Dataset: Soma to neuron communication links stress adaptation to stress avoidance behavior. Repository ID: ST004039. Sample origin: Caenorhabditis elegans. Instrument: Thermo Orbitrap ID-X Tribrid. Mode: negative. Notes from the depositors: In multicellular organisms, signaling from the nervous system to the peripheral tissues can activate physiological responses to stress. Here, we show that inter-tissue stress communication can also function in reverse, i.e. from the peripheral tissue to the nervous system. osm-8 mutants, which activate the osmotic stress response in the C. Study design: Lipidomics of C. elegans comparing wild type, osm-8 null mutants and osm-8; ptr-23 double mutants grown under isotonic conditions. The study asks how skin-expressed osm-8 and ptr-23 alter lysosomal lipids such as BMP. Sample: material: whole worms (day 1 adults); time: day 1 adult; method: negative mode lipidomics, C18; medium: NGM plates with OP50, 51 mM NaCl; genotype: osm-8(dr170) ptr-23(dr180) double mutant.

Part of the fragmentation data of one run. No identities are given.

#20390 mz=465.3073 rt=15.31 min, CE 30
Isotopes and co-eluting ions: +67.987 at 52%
58.4946 / 25 | 59.0136 / 100 | 69.3092 / 22 | 79.5940 / 21 | 83.3821 / 20 |
91.7342 / 21 | 178.3828 / 23 | 320.3155 / 23 | 405.2899 / 33

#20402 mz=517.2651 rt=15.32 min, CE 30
59.0139 / 100 | 65.3259 / 38 | 69.4078 / 39 | 96.8067 / 35 | 101.6159 / 33 |
113.0613 / 39 | 160.3096 / 36 | 182.3625 / 40 | 225.2070 / 34 | 296.4197 / 41

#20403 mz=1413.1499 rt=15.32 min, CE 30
162.9402 / 26 | 185.1870 / 26 | 216.2428 / 25 | 259.2669 / 25 | 267.8733 / 26 |
281.2494 / 100 | 328.9755 / 28 | 360.1525 / 27 | 483.8244 / 25 | 497.1599 / 29 |
557.5116 / 25 | 1032.6831 / 25 | 1098.9630 / 25 | 1218.7159 / 28 | 1219.1195 / 33 |
1247.9651 / 29 | 1274.5563 / 32 | 1357.9562 / 34

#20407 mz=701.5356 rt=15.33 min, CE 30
241.2174 / 15 | 253.2179 / 10 | 267.2329 / 23 | 268.2366 / 5 | 281.2487 / 100 |
282.2518 / 5 | 420.2902 / 4 | 438.2999 / 9 | 452.3154 / 2

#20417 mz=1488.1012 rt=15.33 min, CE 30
196.0398 / 7 | 267.2333 / 100 | 268.2357 / 11 | 281.2483 / 90 | 282.2531 / 16 |
283.2645 / 19 | 295.2651 / 37 | 333.6533 / 9 | 381.3027 / 8 | 700.5303 / 23 |
730.5442 / 19 | 731.5517 / 14 | 742.0369 / 8 | 756.5526 / 19 | 757.5552 / 17 |
842.5332 / 9 | 1416.8502 / 9

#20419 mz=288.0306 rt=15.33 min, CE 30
53.9513 / 2 | 59.0138 / 100 | 185.9620 / 5 | 199.8781 / 2 | 203.9730 / 12 |
227.9736 / 17 | 228.9794 / 4 | 229.9893 / 2

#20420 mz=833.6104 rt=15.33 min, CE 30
141.9836 / 5 | 158.0531 / 5 | 168.0428 / 46 | 270.2518 / 5 | 281.2487 / 9 |
296.2687 / 5 | 380.9869 / 5 | 758.9938 / 5 | 773.6174 / 100 | 774.6206 / 13

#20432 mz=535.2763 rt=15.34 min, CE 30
57.0345 / 48 | 59.0139 / 100 | 97.0660 / 47 | 99.0456 / 61 | 116.9773 / 35 |
147.0896 / 40 | 403.2325 / 36 | 499.5442 / 51 | 505.1971 / 40

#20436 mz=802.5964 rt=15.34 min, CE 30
241.2166 / 79 | 269.2491 / 75 | 281.2467 / 100 | 307.2667 / 99 | 802.5958 / 72

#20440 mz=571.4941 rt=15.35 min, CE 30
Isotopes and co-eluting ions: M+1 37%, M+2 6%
61.9883 / 100 | 66.7221 / 50 | 88.5497 / 52 | 95.6795 / 53 | 124.5598 / 54 |
143.1848 / 52 | 163.7457 / 50 | 172.9769 / 67

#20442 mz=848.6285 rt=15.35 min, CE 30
122.9852 / 3 | 168.0431 / 43 | 169.0466 / 4 | 281.2483 / 3 | 282.2520 / 2 |
283.2617 / 2 | 773.6177 / 14 | 774.6209 / 100 | 775.6242 / 7

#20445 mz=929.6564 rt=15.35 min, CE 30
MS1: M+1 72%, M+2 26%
141.0169 / 100 | 168.0440 / 7 | 724.5374 / 2 | 773.6181 / 34 | 774.6275 / 4

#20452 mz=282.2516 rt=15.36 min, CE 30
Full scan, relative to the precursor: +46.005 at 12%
57.0346 / 8 | 165.9339 / 8 | 244.7668 / 7 | 282.2521 / 100

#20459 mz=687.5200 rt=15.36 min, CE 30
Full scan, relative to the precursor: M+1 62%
196.2325 / 100 | 246.1281 / 83 | 304.6809 / 93 | 521.2924 / 95

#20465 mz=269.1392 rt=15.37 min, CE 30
101.7896 / 100

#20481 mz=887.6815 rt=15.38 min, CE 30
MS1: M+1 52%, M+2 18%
97.0297 / 61 | 102.9527 / 55 | 111.0453 / 66 | 115.0398 / 71 | 267.2355 / 87 |
455.3004 / 51 | 609.0198 / 62 | 655.5983 / 74 | 681.5732 / 58 | 827.6620 / 100

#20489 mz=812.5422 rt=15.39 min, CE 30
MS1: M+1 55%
121.0873 / 5 | 123.1563 / 4 | 267.2330 / 100 | 268.2378 / 6 | 281.2487 / 15 |
283.2639 / 28 | 599.5709 / 5 | 730.5443 / 30

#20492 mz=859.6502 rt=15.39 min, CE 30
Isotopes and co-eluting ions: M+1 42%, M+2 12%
124.1607 / 42 | 281.2492 / 100 | 295.2620 / 44 | 540.0656 / 41 | 572.3737 / 41 |
785.5962 / 39 | 801.9476 / 37

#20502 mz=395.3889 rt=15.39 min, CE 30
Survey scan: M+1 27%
395.2549 / 1 | 395.3896 / 100

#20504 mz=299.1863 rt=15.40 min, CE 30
59.0140 / 76 | 87.0089 / 65 | 101.9834 / 28 | 149.0876 / 27 | 217.0040 / 43 |
299.1899 / 100

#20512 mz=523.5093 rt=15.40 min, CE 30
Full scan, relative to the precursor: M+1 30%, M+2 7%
61.9882 / 2 | 113.0630 / 2 | 120.8635 / 2 | 262.7164 / 1 | 523.5098 / 100

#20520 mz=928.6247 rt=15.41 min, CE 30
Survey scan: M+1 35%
141.0168 / 100 | 240.8966 / 4 | 255.8213 / 4 | 377.1463 / 4 | 445.2398 / 4 |
473.7570 / 4 | 773.6186 / 10 | 806.8506 / 4

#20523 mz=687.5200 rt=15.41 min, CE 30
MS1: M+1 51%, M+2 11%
229.9615 / 100 | 291.1687 / 98 | 405.7323 / 96 | 524.1725 / 98

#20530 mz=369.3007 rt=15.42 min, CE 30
59.0139 / 100 | 59.5143 / 38 | 77.1805 / 32 | 148.6175 / 36 | 207.8946 / 35

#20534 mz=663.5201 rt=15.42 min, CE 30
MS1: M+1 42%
112.2118 / 91 | 185.4209 / 91 | 201.6368 / 97 | 506.1642 / 100 | 533.7425 / 92

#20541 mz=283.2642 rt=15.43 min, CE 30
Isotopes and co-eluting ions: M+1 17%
83.0502 / 1 | 283.2643 / 100

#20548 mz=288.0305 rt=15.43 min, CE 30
59.0138 / 100 | 185.9634 / 6 | 203.9727 / 12 | 227.9734 / 16 | 228.9809 / 4

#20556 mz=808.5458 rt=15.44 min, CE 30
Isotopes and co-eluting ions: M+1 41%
279.2331 / 100 | 280.2362 / 5 | 281.2479 / 2 | 446.3026 / 3 | 464.3153 / 9 |
726.5446 / 19 | 727.5508 / 4

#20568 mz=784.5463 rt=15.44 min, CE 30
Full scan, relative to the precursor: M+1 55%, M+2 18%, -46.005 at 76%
165.8844 / 4 | 166.1385 / 4 | 253.2173 / 100 | 279.2357 / 10 | 281.2477 / 10 |
295.2644 / 7 | 466.3304 / 6 | 502.5488 / 4 | 549.6893 / 4 | 605.3958 / 4 |
702.5429 / 30

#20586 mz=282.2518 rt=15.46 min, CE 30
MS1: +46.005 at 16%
98.1813 / 7 | 138.8460 / 7 | 202.8037 / 7 | 282.2517 / 100

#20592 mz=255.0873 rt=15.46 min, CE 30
87.0084 / 100

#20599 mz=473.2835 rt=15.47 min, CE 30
59.0139 / 26 | 87.0090 / 10 | 415.5086 / 5 | 437.9499 / 6 | 473.2827 / 100

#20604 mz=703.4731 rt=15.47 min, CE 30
253.2173 / 100 | 254.2207 / 61 | 281.2478 / 5 | 282.2527 / 4 | 283.2551 / 2 |
448.3215 / 3 | 449.3255 / 4 | 466.3291 / 7 | 467.3342 / 8 | 703.4756 / 18

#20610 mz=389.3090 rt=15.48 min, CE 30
53.0160 / 3 | 59.0138 / 100 | 87.0091 / 7 | 90.0644 / 3

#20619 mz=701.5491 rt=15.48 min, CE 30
253.2173 / 100 | 267.2330 / 2 | 281.2486 / 83 | 282.2536 / 6 | 419.2925 / 3 |
437.3036 / 10 | 448.3192 / 3 | 466.3317 / 9 | 701.5538 / 7

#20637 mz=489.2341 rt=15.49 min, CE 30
59.0139 / 100 | 61.0430 / 37 | 87.0090 / 46 | 97.0659 / 42 | 109.9103 / 36 |
143.0722 / 36 | 210.7769 / 38

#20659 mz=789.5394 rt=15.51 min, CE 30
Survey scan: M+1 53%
279.2331 / 100 | 281.2477 / 26 | 602.9604 / 17 | 726.5432 / 33

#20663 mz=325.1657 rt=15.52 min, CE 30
67.9254 / 71 | 191.0007 / 83 | 281.2134 / 100 | 325.1659 / 91

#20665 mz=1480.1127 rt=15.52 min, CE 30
184.1667 / 8 | 228.2222 / 10 | 279.2330 / 100 | 280.2367 / 33 | 303.2336 / 30 |
304.2375 / 10 | 306.8386 / 8 | 726.5557 / 19 | 727.5543 / 14 | 752.5646 / 14 |
1303.6930 / 9

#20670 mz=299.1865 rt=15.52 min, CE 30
59.0138 / 61 | 87.0087 / 86 | 111.0462 / 39 | 143.0718 / 37 | 217.0037 / 52 |
299.1897 / 100

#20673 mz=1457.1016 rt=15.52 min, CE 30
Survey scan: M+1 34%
170.9919 / 23 | 279.2341 / 100 | 280.2373 / 69 | 281.2422 / 28 | 521.1786 / 22 |
719.1585 / 19 | 727.5405 / 22 | 728.5596 / 37

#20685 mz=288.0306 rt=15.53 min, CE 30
59.0138 / 100 | 185.9637 / 5 | 203.9728 / 10 | 227.9731 / 15 | 228.9814 / 5

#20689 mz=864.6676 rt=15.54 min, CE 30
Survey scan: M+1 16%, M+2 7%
111.9916 / 82 | 160.1396 / 83 | 411.3665 / 100 | 536.8352 / 82

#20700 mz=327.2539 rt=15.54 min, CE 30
59.0139 / 59 | 309.2442 / 33 | 327.2561 / 100

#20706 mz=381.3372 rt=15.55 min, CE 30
53.1374 / 13 | 64.6186 / 16 | 65.7595 / 14 | 70.4812 / 13 | 78.9931 / 13 |
216.9726 / 15 | 381.3327 / 100

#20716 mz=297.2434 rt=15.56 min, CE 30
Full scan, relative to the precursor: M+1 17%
59.0136 / 5 | 297.2435 / 100

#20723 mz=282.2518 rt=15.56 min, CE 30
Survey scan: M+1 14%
109.9931 / 5 | 189.7861 / 6 | 201.0270 / 6 | 219.8439 / 5 | 239.1723 / 6 |
282.2520 / 100

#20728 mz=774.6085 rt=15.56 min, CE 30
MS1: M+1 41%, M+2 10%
168.0435 / 100

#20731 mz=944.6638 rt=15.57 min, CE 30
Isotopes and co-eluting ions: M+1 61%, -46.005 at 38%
141.0174 / 67 | 149.8646 / 22 | 410.3634 / 36 | 717.8370 / 25 | 719.0475 / 22 |
802.6423 / 100 | 824.6188 / 63

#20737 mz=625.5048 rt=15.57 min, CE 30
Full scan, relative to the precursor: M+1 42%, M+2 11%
75.9885 / 84 | 118.0676 / 84 | 127.9552 / 87 | 128.8966 / 100 | 152.9280 / 83 |
170.8279 / 90 | 176.0472 / 81 | 201.0515 / 89 | 206.9245 / 92 | 211.0535 / 83 |
245.0900 / 88 | 287.2886 / 86 | 302.8861 / 84 | 376.3297 / 88 | 404.4047 / 82 |
422.8464 / 81 | 441.0681 / 86 | 519.9705 / 91

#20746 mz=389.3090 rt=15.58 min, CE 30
59.0138 / 100 | 87.0083 / 6 | 100.1059 / 3 | 369.2818 / 4

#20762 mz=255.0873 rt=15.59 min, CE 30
87.0089 / 100

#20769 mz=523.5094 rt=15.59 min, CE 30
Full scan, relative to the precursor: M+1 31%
58.1683 / 5 | 94.1750 / 1 | 95.8521 / 1 | 97.8265 / 1 | 119.0300 / 1 |
171.1384 / 1 | 194.3479 / 1 | 208.5309 / 1 | 523.5099 / 100

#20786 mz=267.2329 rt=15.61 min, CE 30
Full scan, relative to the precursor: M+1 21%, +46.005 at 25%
91.0999 / 6 | 267.2328 / 100

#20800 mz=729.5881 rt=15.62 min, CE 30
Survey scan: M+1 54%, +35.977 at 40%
267.2326 / 100 | 268.2366 / 58 | 279.2347 / 14 | 280.2364 / 15 | 281.2479 / 95 |
282.2522 / 68 | 283.2632 / 7 | 293.2501 / 9 | 294.2564 / 8 | 307.2656 / 7 |
308.2660 / 8 | 357.7613 / 8 | 465.3237 / 12 | 502.5789 / 7 | 554.9214 / 8

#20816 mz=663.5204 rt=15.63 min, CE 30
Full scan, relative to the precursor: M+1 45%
86.4429 / 69 | 92.1548 / 77 | 96.8549 / 80 | 100.9333 / 100 | 130.9794 / 87 |
151.2168 / 73 | 160.7952 / 65 | 278.6878 / 68 | 319.6231 / 81 | 349.5347 / 68

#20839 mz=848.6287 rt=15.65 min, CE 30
168.0432 / 39 | 267.2347 / 9 | 269.2488 / 21 | 270.2532 / 15 | 281.2494 / 5 |
284.2699 / 6 | 295.2650 / 29 | 296.2688 / 21 | 297.2773 / 13 | 298.2814 / 6 |
305.2483 / 25 | 766.5756 / 9 | 773.6152 / 19 | 774.6184 / 100 | 775.6303 / 5

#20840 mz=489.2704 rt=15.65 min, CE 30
57.0345 / 42 | 59.0138 / 100 | 130.9844 / 33 | 299.8042 / 44 | 410.7299 / 38 |
489.2765 / 50

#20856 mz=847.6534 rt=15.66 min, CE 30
122.9865 / 2 | 168.0430 / 37 | 267.2321 / 16 | 268.2363 / 10 | 269.2488 / 30 |
270.2520 / 17 | 281.2507 / 8 | 282.2534 / 5 | 283.2650 / 8 | 284.2682 / 4 |
295.2640 / 41 | 296.2676 / 22 | 297.2791 / 13 | 298.2828 / 10 | 305.2499 / 7 |
772.5933 / 3 | 773.6114 / 100 | 774.6058 / 11

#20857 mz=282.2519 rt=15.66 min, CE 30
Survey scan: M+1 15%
107.8481 / 7 | 201.0277 / 13 | 282.2520 / 100

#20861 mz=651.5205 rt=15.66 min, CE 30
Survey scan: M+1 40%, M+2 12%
124.7651 / 82 | 249.9912 / 100 | 376.6130 / 97 | 447.3139 / 84 | 528.6439 / 98

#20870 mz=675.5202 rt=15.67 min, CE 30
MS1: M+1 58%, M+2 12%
100.9334 / 97 | 209.0882 / 100 | 289.7522 / 94 | 580.1018 / 100

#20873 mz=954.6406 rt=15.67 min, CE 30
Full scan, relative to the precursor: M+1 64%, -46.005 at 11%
107.4584 / 8 | 122.3799 / 7 | 136.6605 / 6 | 141.0167 / 100 | 265.8554 / 7 |
440.2434 / 7

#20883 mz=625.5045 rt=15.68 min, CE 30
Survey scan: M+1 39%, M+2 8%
145.0506 / 89 | 565.5394 / 100 | 612.4777 / 74

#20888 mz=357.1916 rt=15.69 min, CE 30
59.0140 / 100 | 87.0092 / 56 | 106.9885 / 25 | 143.0722 / 54 | 221.8081 / 28 |
241.9994 / 30 | 357.1892 / 56

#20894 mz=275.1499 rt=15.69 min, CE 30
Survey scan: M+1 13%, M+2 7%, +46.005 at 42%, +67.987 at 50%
59.0139 / 64 | 71.1025 / 27 | 87.0088 / 26 | 95.0503 / 29 | 99.0448 / 30 |
143.0719 / 28 | 275.1528 / 100

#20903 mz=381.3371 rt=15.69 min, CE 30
59.0141 / 25 | 73.4682 / 26 | 176.7141 / 26 | 381.3385 / 100

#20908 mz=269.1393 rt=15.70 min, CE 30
59.0136 / 100

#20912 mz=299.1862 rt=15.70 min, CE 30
59.0138 / 100 | 87.0087 / 42 | 115.1461 / 29 | 137.0965 / 27 | 217.0040 / 94 |
299.1898 / 78

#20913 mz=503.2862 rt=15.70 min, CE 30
53.9446 / 46 | 59.0138 / 100 | 99.0443 / 37 | 149.1513 / 38 | 172.9018 / 35

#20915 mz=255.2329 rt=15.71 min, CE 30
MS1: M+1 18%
87.0086 / 1 | 255.2326 / 100

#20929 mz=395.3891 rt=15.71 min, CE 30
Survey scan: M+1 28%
57.0344 / 1 | 395.3894 / 100

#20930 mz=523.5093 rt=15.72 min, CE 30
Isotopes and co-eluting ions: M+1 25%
61.9882 / 30 | 94.9811 / 23 | 95.8801 / 21 | 259.1475 / 22 | 384.1208 / 21 |
419.0002 / 20 | 523.5084 / 100

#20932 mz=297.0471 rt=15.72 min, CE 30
172.8141 / 63 | 297.0501 / 100
